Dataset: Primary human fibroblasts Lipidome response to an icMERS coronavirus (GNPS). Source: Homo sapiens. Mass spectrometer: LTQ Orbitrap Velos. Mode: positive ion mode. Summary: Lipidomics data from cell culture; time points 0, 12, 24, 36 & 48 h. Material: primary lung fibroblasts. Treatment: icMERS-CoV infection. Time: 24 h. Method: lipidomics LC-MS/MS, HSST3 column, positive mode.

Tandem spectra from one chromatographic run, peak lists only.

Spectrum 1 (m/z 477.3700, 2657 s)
337.321: I = 0.04
415.352: I = 0.04
419.415: I = 0.07
420.687: I = 0.05
421.436: I = 0.09
441.482: I = 0.07
445.432: I = 0.05
458.478: I = 0.05
459.482: I = 1.00
460.384: I = 0.23

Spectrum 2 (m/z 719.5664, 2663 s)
184.051: I = 0.76
184.861: I = 0.03
463.508: I = 0.05
659.674: I = 0.04
701.694: I = 1.00
702.511: I = 0.08

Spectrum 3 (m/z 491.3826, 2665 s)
417.413: I = 0.05
431.509: I = 0.14
433.416: I = 0.12
434.453: I = 0.07
435.462: I = 0.22
445.529: I = 0.06
455.498: I = 0.07
473.487: I = 1.00
474.497: I = 0.07
482.899: I = 0.07

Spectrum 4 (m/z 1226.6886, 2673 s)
609.616: I = 0.31
625.528: I = 0.53
909.751: I = 1.00
913.642: I = 0.29
1090.506: I = 0.26
1138.897: I = 0.28
1141.848: I = 0.54
1176.922: I = 0.41
1194.888: I = 0.25
1208.978: I = 0.28

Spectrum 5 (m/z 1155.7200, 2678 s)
597.784: I = 0.64
751.688: I = 0.62
753.961: I = 0.83
822.061: I = 0.79
865.632: I = 0.83
945.719: I = 0.97
1018.258: I = 0.67
1044.057: I = 0.82
1126.557: I = 0.59
1138.020: I = 1.00

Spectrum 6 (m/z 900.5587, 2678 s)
106.890: I = 0.06
184.073: I = 1.00
187.794: I = 0.05
369.176: I = 0.08
469.823: I = 0.05
645.293: I = 0.05
692.148: I = 0.05
813.485: I = 0.06
835.734: I = 0.06
842.453: I = 0.13

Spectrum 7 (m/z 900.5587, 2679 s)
287.015: I = 0.14
715.771: I = 0.13
799.657: I = 0.11
809.565: I = 0.11
815.731: I = 0.15
841.701: I = 0.15
842.661: I = 1.00
850.908: I = 0.09
882.691: I = 0.22
883.814: I = 0.23

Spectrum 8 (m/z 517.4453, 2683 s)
363.323: I = 0.16
405.342: I = 1.00
445.447: I = 0.05
502.480: I = 0.13

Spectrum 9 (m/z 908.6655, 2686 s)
227.190: I = 0.67
255.266: I = 1.00
487.467: I = 0.03
515.535: I = 0.05
648.715: I = 0.04
890.625: I = 0.04
891.738: I = 0.28

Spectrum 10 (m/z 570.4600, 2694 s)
123.117: I = 0.55
124.120: I = 0.22
311.294: I = 0.10
312.297: I = 0.17
313.300: I = 0.06
368.351: I = 0.46
369.355: I = 1.00
370.358: I = 0.55
395.370: I = 0.06
570.461: I = 0.17

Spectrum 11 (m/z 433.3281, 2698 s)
85.091: I = 0.36
127.078: I = 0.57
141.086: I = 0.87
275.100: I = 1.00
289.194: I = 0.81
293.230: I = 0.60
307.200: I = 0.48
320.985: I = 0.38
322.979: I = 0.31
415.392: I = 0.47

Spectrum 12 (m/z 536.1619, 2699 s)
104.107: I = 0.13
149.044: I = 0.49
167.055: I = 0.14
221.083: I = 0.10
223.063: I = 0.10
281.050: I = 0.56
299.061: I = 1.00
344.975: I = 0.20
359.028: I = 0.16
415.035: I = 0.46

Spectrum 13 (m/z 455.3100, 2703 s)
217.250: I = 0.13
245.129: I = 0.18
315.220: I = 0.20
329.277: I = 0.14
395.392: I = 0.22
399.431: I = 0.17
409.387: I = 0.14
413.406: I = 0.56
437.423: I = 1.00
438.423: I = 0.25

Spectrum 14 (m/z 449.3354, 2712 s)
123.115: I = 0.08
323.309: I = 0.06
389.367: I = 0.06
391.402: I = 0.15
393.393: I = 0.13
403.482: I = 0.05
413.409: I = 0.09
417.493: I = 0.07
431.432: I = 1.00
432.373: I = 0.09

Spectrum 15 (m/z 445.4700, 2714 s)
132.101: I = 0.54
307.334: I = 0.04
314.389: I = 1.00
427.415: I = 0.23
429.090: I = 0.33
445.465: I = 0.21

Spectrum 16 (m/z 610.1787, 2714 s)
149.044: I = 0.18
221.084: I = 0.26
239.094: I = 0.16
281.050: I = 0.14
285.009: I = 0.31
299.061: I = 0.23
355.069: I = 1.00
400.983: I = 0.12
415.035: I = 0.10
418.994: I = 0.08

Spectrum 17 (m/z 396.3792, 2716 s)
268.272: I = 0.11
269.297: I = 0.23
284.323: I = 0.14
285.352: I = 0.08
337.281: I = 0.09
338.347: I = 0.07
339.359: I = 0.09
378.433: I = 0.16
379.375: I = 1.00
380.337: I = 0.13

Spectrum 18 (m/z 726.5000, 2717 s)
184.017: I = 1.00
553.071: I = 0.03
627.632: I = 0.05
628.659: I = 0.08
666.040: I = 0.05
666.771: I = 0.13
667.681: I = 0.11
668.609: I = 0.05
708.767: I = 0.06
709.697: I = 0.03

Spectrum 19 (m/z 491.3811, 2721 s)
417.449: I = 0.12
431.441: I = 0.23
433.466: I = 0.08
434.500: I = 0.11
435.314: I = 0.07
455.467: I = 0.14
472.566: I = 0.06
473.460: I = 1.00
474.359: I = 0.08
482.997: I = 0.07

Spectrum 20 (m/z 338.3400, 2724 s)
95.122: I = 0.04
97.066: I = 0.07
240.291: I = 0.12
268.318: I = 0.16
278.204: I = 0.06
280.301: I = 0.04
282.274: I = 0.13
293.264: I = 0.06
320.315: I = 0.35
321.348: I = 1.00

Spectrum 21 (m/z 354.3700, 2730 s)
267.109: I = 0.12
277.283: I = 0.12
294.296: I = 0.06
295.310: I = 1.00
296.306: I = 0.70
309.343: I = 0.09
312.331: I = 0.16
322.373: I = 0.15
336.270: I = 0.39
337.377: I = 0.13

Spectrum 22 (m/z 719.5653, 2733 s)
184.031: I = 0.33
463.537: I = 0.08
465.466: I = 1.00
578.467: I = 0.10
657.511: I = 0.06
659.559: I = 0.18
660.573: I = 0.11
661.637: I = 0.26
701.581: I = 0.77
702.567: I = 0.18

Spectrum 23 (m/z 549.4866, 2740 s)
211.176: I = 0.12
265.263: I = 0.21
321.294: I = 0.06
461.329: I = 0.06
489.527: I = 0.13
493.320: I = 1.00
494.285: I = 0.05
531.583: I = 0.46
532.642: I = 0.09
540.907: I = 0.07

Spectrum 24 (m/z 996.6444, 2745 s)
255.132: I = 0.38
264.295: I = 0.17
654.599: I = 0.19
834.927: I = 0.17
841.213: I = 0.19
853.622: I = 0.30
936.790: I = 0.18
978.821: I = 1.00
979.795: I = 0.25
988.471: I = 0.16

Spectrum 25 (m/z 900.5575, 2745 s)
106.887: I = 0.05
184.073: I = 1.00
219.173: I = 0.47
220.176: I = 0.12
248.193: I = 0.05
281.247: I = 0.13
309.276: I = 0.12
483.149: I = 0.05
544.758: I = 0.05
815.482: I = 0.08

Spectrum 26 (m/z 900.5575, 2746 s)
219.190: I = 0.29
281.242: I = 0.25
682.525: I = 0.43
715.869: I = 1.00
813.577: I = 0.30
815.628: I = 0.27
870.869: I = 0.22
882.017: I = 0.22
882.860: I = 0.79
883.693: I = 0.82

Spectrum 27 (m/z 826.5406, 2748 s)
184.018: I = 1.00
542.528: I = 0.09
641.727: I = 0.15
739.571: I = 0.27
741.623: I = 0.12
766.674: I = 0.10
767.688: I = 0.23
808.668: I = 0.64
809.809: I = 0.10
815.887: I = 0.07

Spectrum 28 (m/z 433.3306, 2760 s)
85.099: I = 0.16
127.070: I = 0.51
141.060: I = 0.54
275.056: I = 0.92
289.133: I = 1.00
293.207: I = 0.22
307.208: I = 0.24
320.998: I = 0.22
322.859: I = 0.17
415.409: I = 0.22

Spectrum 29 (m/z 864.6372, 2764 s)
227.142: I = 0.71
255.189: I = 1.00
463.238: I = 0.10
487.356: I = 0.04
509.251: I = 0.26
515.304: I = 0.04
846.929: I = 0.08
847.704: I = 0.32

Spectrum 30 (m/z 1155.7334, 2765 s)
310.277: I = 0.63
524.509: I = 0.82
671.525: I = 0.84
799.225: I = 0.49
805.660: I = 0.73
865.045: I = 0.79
947.289: I = 0.66
1084.949: I = 0.48
1109.799: I = 0.70
1138.002: I = 1.00
